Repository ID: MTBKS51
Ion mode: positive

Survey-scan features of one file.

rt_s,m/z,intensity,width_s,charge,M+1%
749,101.071,3.8e1,49,-,-
749,335.283,3.8e1,10,-,-
750,440.355,6.2e1,5,-,-
750,484.383,6.2e1,6,-,-
752,110.019,5.0e1,51,-,-
752,140.998,3.7e1,12,-,-
752,468.375,3.0e1,4,-,-
752,410.349,5.3e1,9,-,-
752,223.989,3.0e1,11,-,-
753,205.088,4.1e1,16,-,-
754,498.408,4.8e1,8,-,-
754,279.164,4.5e1,9,-,-
754,600.465,3.4e1,5,-,-
754,424.359,3.6e1,5,-,-
754,380.334,3.1e1,8,-,-
755,158.006,6.7e1,5,-,-
755,484.386,7.1e1,31,-,-
755,182.966,5.7e1,9,-,-
756,468.393,3.9e1,4,1,28
756,454.374,3.7e1,5,-,-
759,379.307,3.0e1,10,-,-
760,600.473,4.2e1,24,-,-
760,154.969,3.1e1,7,-,-
760,366.325,3.7e1,6,-,-
761,512.421,5.2e1,5,-,-
761,143.964,4.6e1,12,-,-
761,366.317,3.6e1,12,-,-
761,572.440,3.3e1,10,-,-
761,512.412,5.2e1,21,-,-
761,335.284,3.2e1,4,-,-
762,141.960,4.2e1,8,-,-
762,335.278,3.6e1,6,-,-
762,600.468,3.3e1,12,-,-
763,141.985,3.8e1,7,-,-
763,410.354,4.8e1,20,-,-
763,468.386,4.5e1,8,-,-
763,396.333,4.4e1,5,-,-
763,301.144,3.2e1,14,-,-
764,542.432,3.0e1,19,-,-
764,205.089,5.0e1,8,-,-
764,140.995,3.6e1,4,-,-
766,468.392,5.0e1,7,-,-
766,279.158,5.2e1,5,-,-
767,394.349,3.5e1,3,-,-
767,498.400,3.1e1,8,-,-
768,528.414,5.0e1,8,1,42
768,279.162,5.4e1,3,-,-
769,182.964,6.4e1,4,-,-
771,158.004,7.1e1,42,-,-
771,149.956,5.9e1,4,-,-
771,468.396,5.1e1,8,-,-
771,379.306,3.1e1,10,-,-
772,111.521,5.5e1,25,-,-
772,556.434,4.7e1,4,-,-
773,335.284,4.2e1,13,-,-
773,115.967,3.7e1,30,-,-
774,528.418,4.1e1,8,-,-
774,380.327,4.1e1,8,-,-
774,498.406,3.0e1,4,-,-
775,158.002,6.7e1,6,-,-
775,468.388,4.8e1,5,-,-
776,151.953,3.8e1,23,-,-
776,614.482,3.1e1,5,1,48
776,396.345,4.5e1,4,-,-
776,528.418,4.1e1,8,-,-
777,141.986,3.7e1,12,-,-
777,140.998,3.5e1,5,-,-
777,572.440,3.1e1,16,-,-
778,512.417,5.5e1,10,-,-
778,394.348,3.3e1,8,-,-
779,141.960,4.8e1,13,-,-
779,424.365,4.3e1,18,-,-
779,394.343,4.1e1,6,-,-
779,498.397,3.4e1,4,-,-
779,408.358,3.4e1,6,-,-
779,600.469,3.2e1,5,-,-
779,542.422,3.1e1,7,-,-
780,396.349,4.5e1,10,-,-
780,454.375,3.9e1,2,-,-
780,614.487,3.3e1,3,-,-
781,440.360,4.7e1,4,-,-
781,112.516,3.8e1,8,-,-
781,182.967,7.4e1,4,-,-
782,440.357,5.0e1,6,-,-
782,182.964,6.9e1,15,-,-
782,335.278,3.3e1,11,-,-
782,153.951,3.2e1,5,-,-
783,165.987,4.1e1,8,-,-
783,468.386,3.9e1,4,-,-
783,498.400,3.4e1,3,-,-
784,158.964,5.3e1,8,-,-
784,512.412,4.4e1,11,-,-
784,424.369,3.9e1,6,-,-
786,570.457,3.3e1,9,-,-
787,366.328,3.1e1,3,-,-
788,158.966,6.1e1,19,-,-
788,556.434,4.5e1,8,-,-
788,140.997,4.1e1,9,-,-
788,335.282,3.7e1,10,-,-
788,614.487,3.5e1,7,-,-
788,130.010,3.5e1,20,-,-
790,408.359,3.5e1,6,-,-
791,484.390,6.3e1,5,-,-
791,572.438,3.5e1,7,-,-
792,154.971,4.7e1,6,-,-
793,182.963,8.0e1,7,-,-
793,440.363,5.5e1,24,-,-
793,141.960,4.4e1,7,-,-
793,528.410,4.4e1,11,-,-
793,165.986,3.1e1,8,-,-
794,570.454,4.2e1,6,-,-
794,424.377,4.6e1,6,-,-
795,143.962,5.2e1,29,-,-
795,422.378,3.4e1,8,-,-
796,165.988,3.8e1,15,-,-
796,394.344,3.2e1,4,-,-
797,223.991,5.1e1,29,-,-
797,424.365,4.9e1,11,-,-
797,141.986,4.3e1,5,-,-
797,111.521,6.8e1,37,-,-
797,468.382,4.9e1,8,-,-
798,454.373,4.0e1,6,-,-
798,614.483,4.2e1,9,-,-
799,158.004,6.3e1,16,-,-
799,158.965,5.6e1,11,-,-
799,526.427,4.5e1,5,1,34
800,184.987,9.3e1,53,-,-
800,410.363,6.0e1,10,-,-
800,380.326,3.5e1,7,-,-
801,484.383,7.2e1,12,-,-
801,658.507,5.1e1,6,-,-
801,512.410,4.4e1,13,-,-
801,115.966,4.3e1,28,-,-
801,570.455,4.5e1,14,-,-
801,149.023,3.5e1,4,-,-
802,408.358,3.1e1,6,-,-
803,140.999,4.8e1,7,-,-
803,702.533,3.6e1,8,-,-
803,113.966,4.1e1,22,-,-
804,102.509,5.7e1,159,-,-
804,526.433,4.9e1,5,-,-
804,403.231,4.9e1,5,-,-
805,141.960,5.4e1,15,-,-
806,149.955,6.8e1,49,-,-
806,438.381,3.9e1,4,-,-
807,454.381,4.0e1,7,-,-
807,484.392,5.8e1,7,-,-
808,154.968,3.8e1,9,-,-
808,408.365,3.4e1,7,-,-
808,329.164,3.2e1,5,-,-
809,158.968,4.9e1,3,-,-
809,425.212,3.6e1,3,-,-
809,512.412,3.6e1,4,-,-
809,335.278,3.4e1,11,-,-
810,746.571,3.9e1,9,1,49
810,572.447,3.5e1,4,-,-
810,403.235,7.4e1,9,-,-
810,186.979,6.2e1,6,-,-
810,482.407,5.4e1,7,-,-
810,158.004,4.5e1,14,-,-
810,151.953,4.4e1,42,-,-
811,424.375,5.1e1,5,-,-
811,165.989,3.8e1,25,-,-
811,380.320,3.3e1,8,-,-
811,182.964,8.0e1,19,-,-
812,528.419,4.9e1,12,-,-
813,468.393,3.4e1,4,-,-
813,396.345,5.6e1,26,-,-
813,140.997,4.9e1,30,-,-
813,422.375,4.4e1,15,-,-
813,112.519,4.3e1,56,-,-
813,425.221,4.1e1,4,-,-
814,223.990,6.1e1,14,-,-
815,702.536,5.4e1,4,-,-
815,438.390,4.5e1,4,-,-
816,438.381,4.6e1,4,-,-
816,154.969,3.3e1,4,-,-
816,335.284,3.2e1,11,-,-
816,454.375,4.1e1,17,-,-
817,570.462,5.5e1,13,-,-
817,614.494,5.5e1,8,-,-
817,335.277,3.2e1,6,-,-
817,498.406,3.8e1,9,-,-
817,366.321,3.7e1,5,-,-
817,572.443,3.7e1,5,-,-
817,458.175,3.2e1,4,-,-
818,424.380,5.6e1,7,-,-
818,834.621,5.2e1,12,-,-
818,434.278,4.2e1,8,-,-
818,448.389,3.1e1,11,-,-
819,403.234,1.2e2,4,1,29
819,410.362,7.8e1,16,-,-
819,141.985,6.1e1,27,-,-
819,526.433,4.6e1,7,-,-
819,425.214,4.6e1,9,1,33
819,454.368,4.3e1,4,-,-
820,422.378,4.1e1,14,-,-
820,440.369,5.6e1,3,-,-
820,158.963,4.2e1,8,-,-
820,791.597,3.3e1,5,-,-
821,468.386,4.3e1,6,-,-
821,154.972,3.2e1,7,-,-
822,528.417,5.6e1,7,1,49
822,452.397,3.9e1,4,-,-
822,156.992,3.1e1,17,-,-
823,454.380,4.4e1,7,-,-
823,165.991,3.2e1,4,-,-
823,542.431,3.3e1,5,1,42
824,570.468,6.2e1,5,-,-
824,791.607,3.4e1,3,-,-
824,438.390,5.2e1,8,-,-
824,452.407,4.1e1,6,-,-
824,659.520,3.9e1,11,-,-
824,556.441,3.2e1,5,-,-
825,448.394,4.2e1,4,-,-
826,556.450,3.8e1,21,-,-
827,702.540,9.1e1,14,1,41
827,143.962,6.1e1,14,-,-
827,158.003,3.5e1,18,-,-
828,572.442,4.5e1,7,-,-
828,878.641,4.4e1,6,1,40
828,142.993,3.2e1,13,-,-
829,102.507,4.6e1,4,-,-
829,672.536,3.0e1,7,-,-
829,115.966,4.3e1,28,-,-
830,440.361,5.6e1,8,-,-
830,512.416,5.1e1,26,-,-
830,394.349,3.9e1,4,-,-
830,658.513,1.1e2,14,-,-
830,412.395,3.6e1,5,-,-
831,186.982,6.2e1,6,-,-
831,615.486,3.7e1,9,-,-
831,570.461,9.1e1,7,-,-
831,410.359,7.0e1,19,1,37
832,790.595,8.2e1,35,-,-
832,834.622,6.0e1,12,-,-
832,141.985,5.9e1,5,-,-
832,158.967,4.4e1,10,-,-
833,223.989,6.2e1,7,-,-
833,878.655,3.2e1,7,-,-
833,791.595,4.2e1,14,-,-
833,243.886,3.7e1,19,-,-
834,151.954,4.2e1,4,-,-
834,165.989,3.6e1,4,-,-
834,113.017,4.1e1,39,-,-
835,528.421,6.7e1,12,-,-
835,584.477,3.5e1,5,-,-
835,440.368,6.1e1,6,-,-
835,412.387,3.1e1,4,-,-
836,746.569,9.9e1,44,-,-
836,572.438,4.7e1,4,-,-
836,102.129,3.2e1,39,-,-
836,396.338,4.4e1,8,-,-
836,394.345,3.8e1,5,-,-
837,659.517,5.3e1,7,-,-
837,366.322,4.1e1,5,-,-
837,186.980,6.7e1,5,-,-
837,468.395,5.2e1,7,-,-
837,483.407,3.2e1,5,-,-
838,439.398,3.0e1,5,-,-
839,482.413,7.0e1,13,-,-
839,436.391,4.5e1,10,1,47
839,396.344,4.5e1,4,-,-
839,702.541,1.1e2,26,1,46
839,716.554,3.3e1,12,-,-
839,540.442,3.1e1,7,-,-
840,496.425,5.0e1,5,-,-
840,112.519,4.6e1,33,-,-
840,443.342,3.4e1,3,-,-
841,556.437,3.9e1,6,-,-
841,153.957,3.8e1,9,-,-
841,426.410,3.3e1,10,-,-
842,615.493,6.3e1,15,-,-
842,284.913,3.4e1,4,-,-
842,454.385,4.8e1,9,-,-
842,703.552,4.5e1,2,-,-
842,716.566,3.7e1,5,-,-
842,462.409,3.4e1,7,-,-
843,182.966,9.7e1,15,-,-
843,440.366,6.5e1,8,-,-
843,600.463,3.2e1,8,-,-
843,410.354,5.4e1,5,-,-
843,659.514,5.0e1,9,-,-
844,142.993,3.6e1,14,-,-
844,628.508,3.1e1,5,-,-
845,408.365,5.2e1,10,-,-
845,703.544,4.2e1,3,-,-
845,476.426,3.2e1,3,-,-
845,498.403,4.8e1,6,-,-
845,243.887,4.6e1,11,-,-
846,186.984,6.8e1,5,-,-
846,410.361,6.6e1,8,-,-
846,450.410,4.7e1,15,-,-
846,396.342,4.3e1,5,-,-
846,556.451,3.1e1,4,-,-
846,834.615,4.2e1,14,-,-
847,335.279,4.5e1,23,-,-
847,103.507,3.9e1,18,-,-
847,421.352,3.6e1,6,-,-
847,156.993,3.3e1,10,-,-
847,158.964,3.3e1,9,-,-
847,436.398,3.9e1,6,-,-
847,497.429,3.2e1,4,-,-
848,615.498,5.2e1,5,-,-
848,149.024,4.3e1,41,-,-
848,662.228,3.4e1,5,-,-
848,791.608,3.1e1,10,-,-
848,412.390,3.1e1,5,-,-
848,672.519,3.3e1,6,-,-
849,223.990,7.0e1,28,-,-
849,340.357,4.8e1,11,-,-
849,571.463,4.7e1,22,-,-
849,396.346,4.7e1,2,-,-
849,424.376,6.5e1,19,-,-
849,496.423,5.1e1,3,-,-
849,659.521,4.8e1,19,-,-
849,584.475,3.6e1,6,-,-
850,586.466,3.1e1,13,-,-
851,484.394,7.2e1,6,-,-
851,366.319,4.4e1,8,-,-
851,498.408,4.1e1,4,-,-
851,394.354,3.5e1,9,-,-
851,483.410,3.3e1,2,-,-
851,453.413,3.3e1,12,-,-
851,153.957,3.6e1,7,-,-
852,526.434,1.2e2,30,1,36
852,572.452,4.8e1,11,-,-
852,556.443,3.9e1,8,-,-
852,540.463,3.6e1,5,-,-
852,426.401,3.3e1,4,-,-
852,356.390,5.2e1,4,-,-
852,450.408,5.2e1,18,-,-
852,465.409,3.4e1,6,-,-
852,165.987,3.3e1,21,-,-
853,528.417,6.6e1,17,-,-
853,440.359,5.8e1,6,-,-
853,443.341,3.3e1,6,-,-
853,241.886,3.1e1,6,-,-
854,512.410,4.4e1,10,-,-
854,151.952,3.7e1,5,-,-
854,145.956,3.5e1,28,-,-
854,600.474,3.4e1,4,-,-
854,672.525,3.1e1,10,-,-
854,141.985,7.3e1,12,-,-
854,616.464,3.1e1,6,-,-
855,661.231,1.0e2,12,-,-
855,149.955,6.9e1,41,-,-
855,102.509,5.5e1,55,-,-
855,531.390,3.2e1,5,-,-
855,366.324,4.2e1,6,-,-
855,529.443,3.9e1,3,-,-
855,462.407,3.8e1,9,-,-
855,436.391,3.4e1,7,-,-
855,487.378,3.3e1,5,-,-
855,165.990,3.1e1,11,-,-
856,410.356,6.5e1,7,-,-
856,427.393,3.1e1,4,-,-
856,452.409,9.4e1,29,-,-
856,186.979,6.9e1,11,-,-
856,243.890,5.0e1,4,-,-
856,284.910,4.2e1,11,-,-
857,526.436,1.2e2,28,-,-
857,475.413,4.1e1,7,-,-
857,487.370,3.2e1,8,-,-
857,834.624,3.1e1,12,-,-
858,512.420,3.8e1,3,-,-
858,476.425,5.0e1,24,-,-
859,482.413,9.4e1,15,-,-
859,140.997,6.7e1,42,-,-
859,186.983,6.6e1,10,-,-
859,465.398,4.5e1,5,-,-
859,115.966,4.4e1,25,-,-
859,149.025,3.6e1,9,-,-
859,174.961,3.2e1,5,-,-
859,528.421,6.7e1,4,-,-
859,396.338,4.6e1,10,-,-
859,335.278,3.7e1,9,-,-
860,484.389,8.3e1,41,-,-
860,366.327,4.2e1,7,-,-
860,584.478,4.0e1,11,-,-
860,151.954,3.8e1,10,-,-
860,570.465,1.1e2,3,-,-
861,454.388,6.2e1,2,-,-
861,377.327,4.0e1,18,-,-
861,426.416,3.4e1,4,-,-
862,410.363,7.0e1,7,-,-
862,496.432,6.2e1,5,-,-
862,572.463,5.2e1,6,-,-
862,540.446,4.2e1,7,-,-
862,439.388,3.8e1,4,-,-
863,243.891,5.6e1,5,-,-
863,556.446,3.8e1,3,-,-
863,142.990,3.2e1,11,-,-
863,466.437,5.7e1,4,-,-
863,462.404,3.3e1,7,-,-
864,313.907,3.9e1,4,-,-
864,478.444,4.2e1,16,-,-
864,527.435,3.8e1,6,-,-
864,475.420,3.8e1,6,-,-
865,570.460,1.1e2,17,-,-
